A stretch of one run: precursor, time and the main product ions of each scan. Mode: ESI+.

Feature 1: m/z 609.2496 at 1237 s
591.2532 ... 100
592.2580 ... 69
559.2366 ... 28
550.2590 ... 19
577.2495 ... 15
531.2262 ... 15
255.2080 ... 12
560.2776 ... 11
572.6871 ... 11
291.1857 ... 11

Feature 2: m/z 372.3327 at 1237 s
62.0598 ... 100
354.3347 ... 63
88.0383 ... 42
83.0847 ... 22
355.3368 ... 18
97.1003 ... 17
121.1004 ... 17
70.0281 ... 16
337.3105 ... 16
336.3253 ... 12
135.1164 ... 12
69.0694 ... 11
95.0846 ... 10
111.1148 ... 10
81.0703 ... 9
71.0847 ... 6
109.1009 ... 6
107.0836 ... 5

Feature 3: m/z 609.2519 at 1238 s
591.2546 ... 100
592.2536 ... 34
559.2239 ... 17
531.2348 ... 12
133.0982 ... 9
593.2556 ... 8
577.2835 ... 8
560.2386 ... 7
528.5995 ... 6
607.3837 ... 5
532.2424 ... 5
579.7913 ... 4
333.2401 ... 4
442.1744 ... 4
231.1780 ... 4
548.2331 ... 4
549.2570 ... 4

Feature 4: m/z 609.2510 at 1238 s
591.2562 ... 100
592.2648 ... 28
531.2376 ... 15
559.2167 ... 9
593.2687 ... 9
577.3362 ... 6
333.2803 ... 5
577.2303 ... 5
285.2547 ... 5

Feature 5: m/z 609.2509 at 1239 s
591.2593 ... 100
592.2573 ... 27
531.2291 ... 16
559.2367 ... 11
607.2739 ... 9
560.2135 ... 7
593.2701 ... 7
550.2594 ... 7
532.2442 ... 7
591.4598 ... 5

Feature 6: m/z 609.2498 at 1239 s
591.2553 ... 100
592.2609 ... 35
559.2191 ... 11
593.2661 ... 8
531.2454 ... 8
550.2346 ... 5

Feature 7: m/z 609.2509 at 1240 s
591.2520 ... 100
592.2657 ... 33
531.2297 ... 14
559.2164 ... 9
593.2508 ... 7
532.2399 ... 6
550.3137 ... 5

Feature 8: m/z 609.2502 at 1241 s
591.2560 ... 100
592.2679 ... 26
559.2362 ... 15
531.2294 ... 14
592.3834 ... 10
593.2918 ... 8
591.4170 ... 8
541.1885 ... 5

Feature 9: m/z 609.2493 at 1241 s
591.2524 ... 100
592.2592 ... 28
559.2297 ... 13
531.2377 ... 12
593.2570 ... 8
560.2328 ... 6
476.2477 ... 6
549.2470 ... 5
267.2132 ... 5
515.1890 ... 5
532.2363 ... 5

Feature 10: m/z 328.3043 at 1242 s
62.0594 ... 100
71.0857 ... 26
85.1014 ... 24
311.2893 ... 21
81.0677 ... 18
95.0853 ... 17
310.3106 ... 17
67.0520 ... 9
99.1140 ... 8
97.0978 ... 7
109.1100 ... 6
123.1211 ... 6
113.1317 ... 6
96.0879 ... 5
83.0833 ... 5
313.3903 ... 4
182.1692 ... 4
69.0690 ... 4

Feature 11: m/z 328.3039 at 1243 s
62.0595 ... 100
71.0838 ... 43
311.2958 ... 38
310.3105 ... 33
95.0832 ... 32
85.0999 ... 32
312.2979 ... 14
81.0693 ... 11
109.0990 ... 10
97.0989 ... 8
83.0840 ... 8
123.1163 ... 8
99.1154 ... 6
69.0699 ... 6
67.0531 ... 4
98.9806 ... 4
68.0629 ... 4
268.2802 ... 3

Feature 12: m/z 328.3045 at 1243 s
62.0600 ... 100
311.2936 ... 40
71.0847 ... 38
310.3057 ... 32
95.0849 ... 31
85.0999 ... 24
81.0688 ... 14
109.1032 ... 13
97.0981 ... 9
67.0537 ... 9
69.0675 ... 7
110.1028 ... 7
123.1169 ... 7
312.2986 ... 6
83.0851 ... 5
63.0607 ... 4
137.1297 ... 4
241.1557 ... 3

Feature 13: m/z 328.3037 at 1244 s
62.0595 ... 100
71.0846 ... 35
85.1010 ... 34
310.3074 ... 27
311.2916 ... 26
95.0851 ... 22
81.0675 ... 12
109.0979 ... 11
83.0855 ... 9
67.0533 ... 7
99.1156 ... 6
97.0993 ... 6
312.2923 ... 5
111.1149 ... 4
123.1147 ... 4
86.1009 ... 4
69.0668 ... 4
137.1326 ... 3

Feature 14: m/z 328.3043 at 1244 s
62.0601 ... 100
71.0848 ... 48
85.1005 ... 42
95.0855 ... 29
311.2929 ... 28
310.3054 ... 26
109.1010 ... 15
81.0696 ... 13
69.0691 ... 11
97.1009 ... 10
83.0851 ... 10
67.0524 ... 8
123.1151 ... 6
99.1154 ... 6
312.2926 ... 6
63.0623 ... 4
111.1131 ... 3
86.1040 ... 3

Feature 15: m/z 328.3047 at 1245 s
62.0599 ... 100
71.0848 ... 35
311.2959 ... 31
85.1003 ... 29
310.3117 ... 23
95.0855 ... 22
81.0684 ... 16
109.1000 ... 13
97.1021 ... 8
83.0856 ... 7
312.2947 ... 7
67.0548 ... 6
69.0691 ... 6
99.1160 ... 5
123.1134 ... 4
111.1160 ... 4
113.1283 ... 3
96.0870 ... 3

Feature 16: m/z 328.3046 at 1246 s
62.0599 ... 100
71.0848 ... 39
85.1003 ... 32
95.0853 ... 25
311.2952 ... 25
310.3073 ... 23
81.0700 ... 12
109.1003 ... 10
67.0540 ... 7
97.1013 ... 7
69.0691 ... 6
83.0844 ... 6
312.2970 ... 5
123.1171 ... 4
111.1151 ... 3
72.0880 ... 3
86.1019 ... 2
99.1185 ... 2

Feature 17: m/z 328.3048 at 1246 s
62.0600 ... 100
71.0848 ... 41
85.1014 ... 28
311.2983 ... 27
310.3086 ... 22
95.0858 ... 20
81.0689 ... 12
109.1001 ... 10
67.0532 ... 8
97.1000 ... 6
312.2945 ... 5
83.0860 ... 5
123.1183 ... 5
69.0690 ... 5
99.1159 ... 4
111.1148 ... 3
137.1311 ... 2
63.0650 ... 2

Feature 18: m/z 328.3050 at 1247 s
62.0598 ... 100
71.0851 ... 41
85.1001 ... 38
311.2956 ... 31
95.0849 ... 27
310.3064 ... 23
81.0687 ... 16
109.1002 ... 12
97.1011 ... 9
83.0843 ... 9
67.0535 ... 8
312.2959 ... 7
69.0689 ... 4
99.1173 ... 4
111.1169 ... 3
137.1312 ... 3
123.1141 ... 3
86.1033 ... 3

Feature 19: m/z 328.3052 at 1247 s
62.0596 ... 100
71.0851 ... 38
85.1007 ... 32
310.3067 ... 25
311.2938 ... 25
95.0852 ... 21
81.0695 ... 14
83.0843 ... 10
109.1010 ... 9
69.0688 ... 8
97.1018 ... 8
67.0550 ... 8
312.2990 ... 7
111.1158 ... 4
123.1174 ... 4
57.0693 ... 4
137.1284 ... 3
99.1183 ... 3

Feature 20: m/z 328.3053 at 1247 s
62.0597 ... 100
71.0847 ... 39
85.0996 ... 38
311.2920 ... 33
310.3080 ... 30
95.0848 ... 29
109.1016 ... 12
81.0702 ... 11
67.0529 ... 10
97.1008 ... 9
83.0839 ... 7
123.1161 ... 6
69.0684 ... 6
312.2990 ... 5
111.1165 ... 5
99.1152 ... 4
63.0624 ... 3
72.0884 ... 3

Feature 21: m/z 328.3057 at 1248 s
62.0596 ... 100
71.0850 ... 34
311.2954 ... 31
85.1007 ... 31
95.0843 ... 30
310.3060 ... 22
81.0682 ... 12
109.1002 ... 10
97.1012 ... 8
83.0856 ... 7
312.2913 ... 7
67.0528 ... 6
69.0698 ... 6
63.0632 ... 5
123.1168 ... 4
99.1175 ... 4
111.1147 ... 4
72.0868 ... 3

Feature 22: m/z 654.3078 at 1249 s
328.3188 ... 100
329.3295 ... 21
637.3003 ... 19
638.3175 ... 9
581.2385 ... 8
62.0596 ... 4
582.2516 ... 4
301.2140 ... 3
601.4236 ... 3
449.2856 ... 3
283.2017 ... 2
639.3005 ... 2
201.1360 ... 2
636.4460 ... 2
226.1291 ... 2
175.1504 ... 2
577.4166 ... 2

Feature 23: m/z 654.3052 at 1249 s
328.3211 ... 100
637.3036 ... 48
638.3113 ... 20
329.3202 ... 12
301.2033 ... 8
581.2625 ... 7
601.4092 ... 5
147.0395 ... 5
283.1987 ... 5
62.0592 ... 4
602.5065 ... 4
213.1807 ... 4
83.0905 ... 4
255.2035 ... 4
474.2561 ... 4
281.1974 ... 3
267.1224 ... 3
273.2288 ... 3

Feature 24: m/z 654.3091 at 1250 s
328.3179 ... 100
637.2973 ... 39
329.3241 ... 19
638.3071 ... 17
581.2341 ... 13
299.2021 ... 10
201.1700 ... 9
255.2070 ... 8
638.4446 ... 8
449.2736 ... 7
639.3113 ... 7
635.4383 ... 7
301.2117 ... 7
582.2399 ... 5
359.2426 ... 5
601.3975 ... 5
602.4532 ... 4
283.2000 ... 4

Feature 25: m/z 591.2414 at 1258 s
589.2385 ... 100
257.2137 ... 78
273.2096 ... 74

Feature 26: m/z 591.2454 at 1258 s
589.2427 ... 100
313.2613 ... 64
201.1942 ... 55
136.1191 ... 46
125.0916 ... 45

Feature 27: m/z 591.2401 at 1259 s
235.1714 ... 100
81.0715 ... 84
193.1140 ... 84
589.2281 ... 80
313.2717 ... 74
273.2444 ... 66

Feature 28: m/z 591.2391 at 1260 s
589.2336 ... 100
537.4058 ... 76
259.2121 ... 59
199.1441 ... 57
481.3847 ... 54
261.2290 ... 51
273.2121 ... 48
493.5940 ... 47
201.1882 ... 46
275.2161 ... 44
149.1750 ... 43

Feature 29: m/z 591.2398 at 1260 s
537.3850 ... 100
273.2219 ... 80
382.3245 ... 71
538.3951 ... 67
235.2298 ... 65
284.2199 ... 63
109.1008 ... 62
532.2517 ... 62
177.1658 ... 58
231.1790 ... 56
584.6672 ... 56

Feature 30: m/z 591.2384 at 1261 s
531.2787 ... 100
538.4094 ... 100
589.3386 ... 94
235.1672 ... 93
211.1720 ... 83
201.1591 ... 77
285.2164 ... 74
81.0762 ... 73
531.6943 ... 73
533.2434 ... 73

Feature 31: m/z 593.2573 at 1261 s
591.2590 ... 100
534.2475 ... 9
577.3669 ... 7
285.2162 ... 6
533.8972 ... 6
301.2347 ... 5
563.1344 ... 5
590.0233 ... 5
286.2552 ... 5

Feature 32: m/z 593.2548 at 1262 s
591.2532 ... 100
533.2526 ... 11
533.3682 ... 9
460.2325 ... 5

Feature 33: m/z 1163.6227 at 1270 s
593.2708 ... 100
594.2708 ... 38
595.2870 ... 13
593.4788 ... 4
596.5468 ... 3
639.0972 ... 3

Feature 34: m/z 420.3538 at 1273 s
117.0534 ... 100
275.2758 ... 17
135.1150 ... 13
385.3349 ... 13
111.1147 ... 13
93.0527 ... 12
293.2786 ... 10
121.0987 ... 10
69.0703 ... 10
123.1180 ... 8
75.0434 ... 8
85.0996 ... 8
97.0987 ... 8
109.1034 ... 8
125.1335 ... 7
149.1349 ... 7
81.0698 ... 7
118.0602 ... 6

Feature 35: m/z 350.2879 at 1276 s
306.2811 ... 100
332.2998 ... 98
307.2795 ... 28
232.2044 ... 26
150.1320 ... 21
308.2887 ... 21
100.1014 ... 19
109.1017 ... 19
288.2504 ... 19

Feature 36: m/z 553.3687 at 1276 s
135.1171 ... 100
233.1521 ... 86
257.2264 ... 50
285.2201 ... 48
123.1159 ... 38
251.1628 ... 22
535.3652 ... 20
121.1009 ... 20
187.1437 ... 19
136.1199 ... 18
286.2142 ... 16
111.0423 ... 15
113.0550 ... 14
109.1013 ... 14
133.1021 ... 13
147.1140 ... 13
175.1121 ... 11
93.0707 ... 10

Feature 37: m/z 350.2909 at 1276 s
306.2722 ... 100
332.2994 ... 92
333.3041 ... 43
307.2698 ... 26
161.1458 ... 22

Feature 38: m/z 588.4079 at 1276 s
135.1151 ... 100
233.1539 ... 94
285.2184 ... 66
535.3778 ... 48
257.2319 ... 29
251.1664 ... 27
123.1158 ... 23
215.1381 ... 23
286.2188 ... 21
234.1586 ... 18
201.1634 ... 16
536.3699 ... 15
136.1196 ... 12
111.0456 ... 11
145.1050 ... 11
187.1483 ... 11
165.1033 ... 9
105.0683 ... 9

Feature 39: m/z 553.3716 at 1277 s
135.1159 ... 100
233.1541 ... 72
285.2227 ... 57
257.2277 ... 41
251.1575 ... 24
535.3715 ... 20
111.0433 ... 18
136.1187 ... 17
123.1152 ... 17
286.2218 ... 17
187.1459 ... 15
215.1415 ... 15
234.1581 ... 14
303.2516 ... 12
258.2288 ... 11
105.0703 ... 11
93.0689 ... 10
121.0982 ... 9

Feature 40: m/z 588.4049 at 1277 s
233.1519 ... 100
135.1177 ... 81
285.2199 ... 67
257.2248 ... 45
535.3729 ... 36
251.1587 ... 29
123.1153 ... 23
536.3722 ... 19
234.1578 ... 18
93.0729 ... 14
136.1176 ... 14
111.0417 ... 13
187.1475 ... 12
286.2237 ... 12
121.1024 ... 11
215.1405 ... 11
133.0981 ... 11
252.1714 ... 8

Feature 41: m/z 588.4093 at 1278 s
135.1158 ... 100
233.1525 ... 83
285.2191 ... 58
535.3732 ... 49
257.2259 ... 46
251.1647 ... 30
123.1184 ... 25
234.1559 ... 21
175.1089 ... 17
187.1467 ... 16
286.2239 ... 16
111.0433 ... 14
536.3797 ... 14
121.1009 ... 13
93.0689 ... 11
109.1014 ... 11
258.2307 ... 10
189.1631 ... 10

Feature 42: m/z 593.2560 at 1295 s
533.2399 ... 100
533.3263 ... 49
534.2334 ... 45
237.1796 ... 37
462.0697 ... 33
534.3117 ... 31
220.1971 ... 30
548.6335 ... 29
257.2234 ... 28
184.0679 ... 25

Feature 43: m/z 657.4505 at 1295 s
603.4446 ... 100
301.2136 ... 41
273.2249 ... 40
604.4416 ... 36
285.2201 ... 26
255.2155 ... 23
596.1745 ... 14
257.2257 ... 11
302.2247 ... 10
303.2199 ... 8
286.2188 ... 8
621.4460 ... 8
274.2219 ... 8
267.2061 ... 7
283.1982 ... 7
256.2185 ... 7
175.1085 ... 6
319.2257 ... 6

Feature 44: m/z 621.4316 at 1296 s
603.4379 ... 100
604.4498 ... 48
285.2203 ... 40
257.2209 ... 35
301.2187 ... 28
255.2075 ... 27
273.2172 ... 22
109.0995 ... 17
286.2159 ... 17
145.1013 ... 17
199.1454 ... 16
201.1591 ... 16
605.4431 ... 15
147.1174 ... 14
274.2214 ... 14
283.2054 ... 13
229.1602 ... 13
149.0616 ... 11

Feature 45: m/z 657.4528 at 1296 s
603.4367 ... 100
604.4286 ... 45
301.2152 ... 38
273.2179 ... 32
285.2175 ... 23
255.2103 ... 18
605.4493 ... 10
257.2264 ... 10
319.2270 ... 10
302.2242 ... 9
286.2232 ... 7
621.4473 ... 7
256.2000 ... 7
274.2247 ... 7
145.1007 ... 6
283.2541 ... 6
283.2080 ... 5
109.1004 ... 5

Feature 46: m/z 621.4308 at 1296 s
603.4384 ... 100
285.2159 ... 42
604.4451 ... 38
257.2236 ... 34
301.2119 ... 31
273.2232 ... 28
255.2080 ... 27
201.1600 ... 13
256.2152 ... 11
159.1146 ... 11
199.1442 ... 11
283.2082 ... 11
245.1580 ... 9
145.0985 ... 9
149.0592 ... 9
171.1168 ... 9
143.0862 ... 8
267.2108 ... 8

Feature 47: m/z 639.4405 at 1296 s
603.4406 ... 100
273.2201 ... 81
301.2133 ... 81
285.2204 ... 73
257.2227 ... 59
255.2077 ... 54
604.4417 ... 51
145.1007 ... 32
187.1463 ... 27
303.2696 ... 26
105.0697 ... 24
159.1109 ... 23
302.2168 ... 22
267.2110 ... 22
274.2267 ... 21
201.1605 ... 20
175.1489 ... 20
185.1316 ... 19

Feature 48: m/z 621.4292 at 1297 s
603.4385 ... 100
604.4420 ... 39
273.2201 ... 37
301.2195 ... 35
285.2185 ... 34
255.2052 ... 21
257.2242 ... 19
302.2172 ... 14
605.4462 ... 13
199.1463 ... 12
109.0985 ... 11
131.0861 ... 10
145.1023 ... 10
201.1630 ... 9
286.2282 ... 9
274.2288 ... 8
267.2059 ... 8
161.1292 ... 8

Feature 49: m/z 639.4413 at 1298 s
603.4396 ... 100
273.2212 ... 72
301.2137 ... 66
604.4476 ... 63
255.2114 ... 60
285.2145 ... 60
257.2234 ... 59
145.1036 ... 36
621.4584 ... 29
201.1620 ... 29
302.2173 ... 27
131.0829 ... 24
256.2111 ... 23
274.2183 ... 22
286.2164 ... 21
303.2220 ... 20
605.4399 ... 19
179.1041 ... 19

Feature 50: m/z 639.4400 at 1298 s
603.4391 ... 100
273.2193 ... 77
301.2144 ... 77
255.2093 ... 71
285.2211 ... 69
604.4526 ... 49
257.2251 ... 45
149.0594 ... 36
145.1010 ... 27
621.4503 ... 24
199.1460 ... 24
245.1539 ... 20
109.1006 ... 20
187.1495 ... 19
81.0696 ... 18
201.1620 ... 17
286.2272 ... 16
303.2274 ... 15

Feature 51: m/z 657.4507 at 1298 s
603.4354 ... 100
604.4424 ... 44
301.2147 ... 37
273.2197 ... 31
285.2195 ... 26
255.2091 ... 19
257.2274 ... 10
605.4487 ... 8
302.2172 ... 8
274.2264 ... 7
319.2209 ... 7
131.0845 ... 7
145.1002 ... 6
256.2092 ... 6
286.2234 ... 6
621.4415 ... 5
199.1494 ... 4
201.1618 ... 4

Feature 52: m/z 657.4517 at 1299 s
603.4368 ... 100
301.2133 ... 41
604.4357 ... 36
273.2209 ... 26
255.2092 ... 22
285.2195 ... 19
257.2242 ... 12
302.2176 ... 11
319.2222 ... 9
286.2213 ... 7
605.4487 ... 6
145.1001 ... 5
274.2215 ... 5
109.1002 ... 5
199.1510 ... 5
201.1641 ... 5
621.4520 ... 4
131.0842 ... 4

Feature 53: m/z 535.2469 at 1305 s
175.1536 ... 100

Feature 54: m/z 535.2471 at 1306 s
310.3234 ... 100
506.2707 ... 88

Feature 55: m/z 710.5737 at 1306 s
710.5882 ... 100

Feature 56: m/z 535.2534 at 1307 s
121.0968 ... 100
219.1801 ... 95
447.2271 ... 95
299.3190 ... 89

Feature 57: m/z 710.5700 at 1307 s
147.0875 ... 100
118.0943 ... 81
283.2571 ... 78
271.2006 ... 77
516.8832 ... 73

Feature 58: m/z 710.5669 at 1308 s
353.1880 ... 100
708.5522 ... 93
668.7623 ... 87
448.5462 ... 79

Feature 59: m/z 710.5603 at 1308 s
373.2539 ... 100
463.0694 ... 94
423.4053 ... 92
675.9669 ... 92

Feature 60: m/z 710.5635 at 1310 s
640.0856 ... 100
708.6199 ... 95
513.4176 ... 87
692.5027 ... 87

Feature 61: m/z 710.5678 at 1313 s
689.1970 ... 100
693.6409 ... 100
479.4508 ... 93
406.2674 ... 89

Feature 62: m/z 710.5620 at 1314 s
151.0783 ... 100
273.3381 ... 93
408.3754 ... 93

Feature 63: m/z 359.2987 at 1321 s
71.0851 ... 100
85.1005 ... 90
95.0840 ... 72
109.0999 ... 45
81.0690 ... 39
97.0993 ... 25
341.3110 ... 23
83.0831 ... 22
123.1145 ... 16
111.1157 ... 16
99.1162 ... 16
267.2796 ... 14
67.0552 ... 14
57.0682 ... 10
69.0701 ... 9
113.1308 ... 9
342.3138 ... 8
285.2796 ... 8

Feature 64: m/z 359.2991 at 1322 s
71.0849 ... 100
95.0854 ... 77
85.1006 ... 68
81.0682 ... 39
109.1003 ... 37
267.2676 ... 26
97.1007 ... 26
67.0544 ... 24
83.0842 ... 23
69.0686 ... 19
111.1162 ... 19
341.3063 ... 18
123.1176 ... 16
137.1305 ... 12
99.1176 ... 10
285.2897 ... 9
84.0928 ... 8
86.1037 ... 6

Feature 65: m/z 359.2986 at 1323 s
71.0850 ... 100
95.0848 ... 79
85.1004 ... 78
81.0694 ... 43
109.0998 ... 39
267.2639 ... 31
97.1016 ... 27
111.1162 ... 25
67.0538 ... 24
341.3052 ... 24
69.0690 ... 21
123.1168 ... 17
99.1162 ... 17
83.0877 ... 15
137.1315 ... 10
113.1344 ... 7
285.2799 ... 7
342.3036 ... 7

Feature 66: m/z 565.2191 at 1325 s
521.2426 ... 100
135.0790 ... 90
215.1681 ... 89
503.2471 ... 79
81.0686 ... 75
503.3247 ... 75
255.1917 ... 64
277.1004 ... 62
491.3068 ... 62
504.2597 ... 58

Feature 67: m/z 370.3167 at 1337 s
310.3062 ... 100
311.3154 ... 24
104.0693 ... 17
62.0583 ... 14
87.0457 ... 6
313.3314 ... 5
81.0750 ... 5

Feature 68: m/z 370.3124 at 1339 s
310.3068 ... 100
311.3166 ... 27
104.0671 ... 12
62.0574 ... 7
329.3342 ... 6
71.0877 ... 5

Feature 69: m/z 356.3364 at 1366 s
62.0592 ... 100
339.3225 ... 40
71.0838 ... 37
95.0848 ... 33
338.3388 ... 30
85.1044 ... 20
81.0732 ... 17
67.0533 ... 9
137.1334 ... 8
123.1149 ... 8
111.1123 ... 7
340.3412 ... 7
121.1111 ... 6
97.1031 ... 6
109.1049 ... 6
63.0622 ... 6
110.1020 ... 6
322.2048 ... 5

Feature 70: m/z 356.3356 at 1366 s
62.0602 ... 100
71.0855 ... 37
339.3219 ... 36
85.1009 ... 29
95.0845 ... 17
338.3389 ... 16
109.1011 ... 10
83.0860 ... 9
97.0984 ... 8
69.0681 ... 7
123.1178 ... 6
72.0427 ... 5
99.1120 ... 5
81.0746 ... 4
340.3276 ... 4
166.1545 ... 4
111.1213 ... 4
67.0529 ... 4

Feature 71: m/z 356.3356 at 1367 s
62.0596 ... 100
85.1004 ... 25
71.0844 ... 24
339.3268 ... 18
338.3424 ... 15
95.0831 ... 14
97.0995 ... 10
67.0531 ... 8
81.0730 ... 8
109.1017 ... 8
340.3272 ... 6
83.0856 ... 6
342.7357 ... 6
123.1161 ... 5
96.0863 ... 4
72.0890 ... 3
69.0686 ... 3
110.1024 ... 3

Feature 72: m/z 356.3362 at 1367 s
62.0602 ... 100
71.0856 ... 29
339.3278 ... 29
85.1014 ... 18
95.0860 ... 15
338.3430 ... 15
81.0695 ... 11
109.0997 ... 9
83.0862 ... 6
340.3271 ... 6
97.1004 ... 5
69.0685 ... 5
67.0550 ... 4
123.1164 ... 3
63.0633 ... 3
111.1163 ... 3

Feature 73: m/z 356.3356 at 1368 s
62.0593 ... 100
85.1002 ... 33
71.0841 ... 32
339.3289 ... 31
338.3407 ... 18
95.0867 ... 14
81.0691 ... 11
109.1003 ... 11
340.3299 ... 9
67.0536 ... 8
97.1006 ... 7
83.0844 ... 7
111.1167 ... 6
69.0705 ... 5
99.1146 ... 4
123.1169 ... 3
72.0880 ... 3
125.1274 ... 3

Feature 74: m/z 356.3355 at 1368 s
62.0596 ... 100
339.3248 ... 28
85.1004 ... 25
71.0853 ... 23
338.3409 ... 23
95.0861 ... 16
109.0998 ... 10
81.0695 ... 9
83.0851 ... 7
99.1151 ... 7
97.0996 ... 7
340.3309 ... 6
69.0716 ... 5
67.0535 ... 5
123.1158 ... 5
63.0653 ... 4
86.1041 ... 3
111.1189 ... 3

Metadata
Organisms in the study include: Myoporeae, Eremophila, Bontia daphnoides, Myoporum
Acquired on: micrOTOF-Q II
Material: leaf extract
Dataset: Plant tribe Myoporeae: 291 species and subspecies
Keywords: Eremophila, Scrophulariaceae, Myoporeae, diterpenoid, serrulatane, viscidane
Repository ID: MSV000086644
